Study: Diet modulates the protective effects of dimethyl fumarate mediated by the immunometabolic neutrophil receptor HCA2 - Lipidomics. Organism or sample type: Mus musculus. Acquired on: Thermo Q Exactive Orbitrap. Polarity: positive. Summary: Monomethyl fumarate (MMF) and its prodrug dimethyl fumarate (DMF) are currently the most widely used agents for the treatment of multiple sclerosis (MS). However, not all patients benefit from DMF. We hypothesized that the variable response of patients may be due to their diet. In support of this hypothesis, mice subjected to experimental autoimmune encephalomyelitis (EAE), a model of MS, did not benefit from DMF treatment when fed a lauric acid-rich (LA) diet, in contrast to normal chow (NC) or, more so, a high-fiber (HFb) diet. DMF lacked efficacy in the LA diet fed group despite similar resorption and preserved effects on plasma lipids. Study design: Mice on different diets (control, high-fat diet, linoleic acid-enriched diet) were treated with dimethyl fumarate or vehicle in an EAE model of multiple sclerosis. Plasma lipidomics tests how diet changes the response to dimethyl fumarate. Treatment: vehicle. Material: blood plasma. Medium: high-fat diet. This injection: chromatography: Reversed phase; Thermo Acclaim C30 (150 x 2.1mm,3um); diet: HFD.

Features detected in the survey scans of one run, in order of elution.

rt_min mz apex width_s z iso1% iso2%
3.84 1041.6835 1.6e6 14 1 69 -
3.84 826.8636 7.6e5 14 - - -
3.84 841.2032 7.5e5 11 - - -
3.89 1137.7016 8.2e6 23 1 55 24
3.89 600.4010 5.5e6 20 - - -
3.89 1127.6712 1.4e6 23 - - -
3.89 1205.6888 1.3e6 23 - - -
3.89 1154.6890 8.9e5 23 - - -
3.89 1129.6762 6.3e5 23 - - -
3.93 808.0319 4.7e6 23 - - -
3.93 1104.7107 2.8e6 17 - - -
3.93 1044.7040 1.5e6 15 - - -
3.93 1099.1954 1.3e6 17 2 85 -
3.93 1105.2124 1.3e6 17 - - -
3.93 842.5286 1.2e6 20 - - -
3.93 1138.2017 1.2e6 17 - - -
3.93 1112.2034 1.1e6 17 2 73 -
3.93 1436.6985 5.4e5 17 - - -
3.93 256.2986 5.0e5 32 - - -
3.97 524.3165 6.9e6 15 - - -
3.97 1058.7213 4.4e6 12 2 125 -
3.97 1328.8868 3.8e6 9 - - -
3.97 524.4341 3.6e6 15 - - -
3.97 261.9293 2.8e6 15 - - -
3.97 1019.7024 2.6e6 18 1 53 -
3.97 1661.0636 2.1e6 17 1 115 -
3.97 1045.7133 1.6e6 20 - - -
3.97 1000.6732 1.3e6 15 - - -
3.97 646.0989 1.2e6 15 - - -
3.97 960.1285 1.2e6 15 - - -
3.97 982.1424 1.1e6 12 - - -
3.97 1361.8749 1.0e6 15 - - -
3.97 982.6396 5.7e5 17 - - -
4.04 1085.6870 6.4e6 15 1 71 34
4.04 1365.3901 3.8e6 15 2 168 -
4.04 893.5879 2.7e6 12 - - -
4.04 872.0783 2.5e6 17 - - -
4.04 341.3035 2.3e6 20 1 30 -
4.04 1627.0693 2.1e6 12 2 255 -
4.04 937.6124 2.0e6 15 2 61 -
4.04 1067.7017 1.7e6 20 - - -
4.04 524.0527 1.6e6 12 - - -
4.04 1066.7054 1.4e6 15 - - -
4.04 1374.3855 1.1e6 17 - - -
4.04 916.6061 1.1e6 20 - - -
4.04 267.4248 4.2e5 17 - - -
4.09 482.3230 1.1e7 12 1 25 -
4.09 1095.7309 4.8e6 15 1 54 28
4.09 1005.6824 3.9e6 15 1 45 -
4.09 808.5342 3.9e6 23 1 22 -
4.09 1103.7060 3.8e6 17 2 115 -
4.09 1027.6680 3.7e6 15 1 46 -
4.09 827.5481 2.3e6 15 1 37 -
4.09 850.0639 1.7e6 15 - - -
4.09 809.0346 1.7e6 23 2 50 -
4.09 872.5777 1.3e6 17 - - -
4.09 1082.7211 1.3e6 15 - - -
4.09 1399.8828 1.1e6 17 - - -
4.09 842.0271 1.1e6 20 1 59 -
4.09 819.0457 7.4e5 17 - - -
4.09 1100.7003 5.2e5 17 - - -
4.09 583.4200 3.6e5 20 - - -
4.13 562.3254 9.6e6 25 1 30 7
4.13 572.3673 6.0e6 11 1 29 -
4.13 1049.6513 1.7e6 8 1 72 -
4.13 784.5769 1.2e6 8 - - -
4.13 513.2949 1.0e6 8 - - -
4.13 891.3533 9.3e5 28 - - -
4.13 504.3038 9.1e5 8 - - -
4.13 869.3731 6.8e5 23 - - -
4.13 784.0253 6.6e5 10 - - -
4.13 862.5705 4.6e5 8 - - -
4.17 614.3395 4.7e6 28 - - -
4.17 518.3214 9.6e5 10 - - -
4.17 696.4594 7.9e5 7 - - -
4.17 604.3120 5.0e5 7 - - -
4.17 750.3132 4.3e5 9 - - -
4.17 338.3418 4.0e5 51 - - -
4.17 739.4982 3.3e5 7 - - -
4.17 840.5603 2.9e5 7 - - -
4.22 576.4021 2.0e6 9 - - -
4.22 1040.7021 3.6e5 9 2 80 -
4.22 729.1624 3.6e5 8 - - -
4.22 386.3251 3.3e5 6 - - -
4.22 652.4981 3.1e5 8 - - -
4.22 836.5434 2.7e5 20 - - -
4.25 408.3083 1.4e6 8 - - -
4.25 362.3027 4.9e5 8 - - -
4.25 266.1724 4.2e5 8 - - -
4.25 371.1011 4.1e5 8 - - -
4.25 406.2924 3.9e5 9 - - -
4.25 694.4658 2.3e5 8 1 49 -
4.25 714.4900 2.3e5 19 - - -
4.28 628.1952 4.2e6 7 1 59 43
4.28 585.2712 1.4e6 10 1 34 8
4.28 366.2193 9.9e5 7 1 25 39
4.28 974.6626 5.0e5 15 2 75 -
4.28 607.2534 4.0e5 6 1 37 -
4.28 299.1387 3.9e5 8 - - -
4.28 629.2331 2.8e5 8 1 35 -
